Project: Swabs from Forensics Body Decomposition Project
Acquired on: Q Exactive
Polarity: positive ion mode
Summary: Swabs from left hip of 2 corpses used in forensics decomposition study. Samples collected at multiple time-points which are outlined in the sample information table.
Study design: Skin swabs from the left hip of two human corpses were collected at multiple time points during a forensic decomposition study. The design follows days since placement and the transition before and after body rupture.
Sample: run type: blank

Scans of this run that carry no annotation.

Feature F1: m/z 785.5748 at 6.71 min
SMALL | 124.0881, 213.0089, 223.7433, 229.0051, 247.0154, 449.3000, 488.1348, 598.1493
LARGE | 785.5750

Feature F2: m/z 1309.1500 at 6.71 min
LARGE | 665.5687, 666.5713, 667.5725

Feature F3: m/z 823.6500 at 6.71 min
SMALL | 100.0117, 221.9411, 301.1324
LARGE | 823.6441

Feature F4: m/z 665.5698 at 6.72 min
SMALL | 153.0032, 172.0137, 407.2997, 644.5883
LARGE | 155.0189, 171.0138, 391.3057, 643.5872, 665.5690

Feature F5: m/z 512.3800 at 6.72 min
SMALL | 85.1026, 177.1142, 201.2426, 256.2667, 283.2653, 327.2065, 467.3642, 512.3829
LARGE | 89.0602, 133.0875, 200.2371

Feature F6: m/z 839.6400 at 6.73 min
SMALL | 189.0591, 190.8435, 209.0175, 321.0300, 366.8042, 728.7693
LARGE | 839.6349

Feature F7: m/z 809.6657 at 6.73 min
SMALL | 371.7197
LARGE | 809.6653

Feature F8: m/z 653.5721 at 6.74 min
SMALL | 153.0053, 155.0191, 167.0214, 172.0163, 186.0304
LARGE | 169.0347, 171.0139, 185.0295, 653.5714

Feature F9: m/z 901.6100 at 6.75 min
SMALL | 91.0584, 105.0744, 197.0134, 198.9936, 214.9889, 215.9860, 230.0038, 232.9993, 240.9860, 247.0150, 254.9665, 255.0023, 276.2910, 283.0868, 325.0794, 326.0825, 409.1781, 423.1931, 448.3583, 579.3858, 856.5823
LARGE | 147.1218, 213.0088, 229.0051, 281.1089, 433.2959, 434.2989, 435.3055

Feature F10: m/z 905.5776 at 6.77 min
SMALL | 81.9674, 91.0584, 127.0563, 215.8399, 225.0453, 239.0979, 242.2839, 299.0662, 355.0772, 359.0316, 700.9718, 869.7208
LARGE | 905.5798

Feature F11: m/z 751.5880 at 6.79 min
SMALL | 157.8830, 159.0223, 173.0506, 185.8130, 194.7976, 429.8756, 560.4658
LARGE | 751.5882

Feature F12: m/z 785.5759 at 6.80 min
SMALL | 103.8976, 158.0514, 197.0132, 199.9956, 213.0100, 229.0012, 230.0051, 238.1594, 247.0144, 452.4242, 642.5349
LARGE | 785.5745
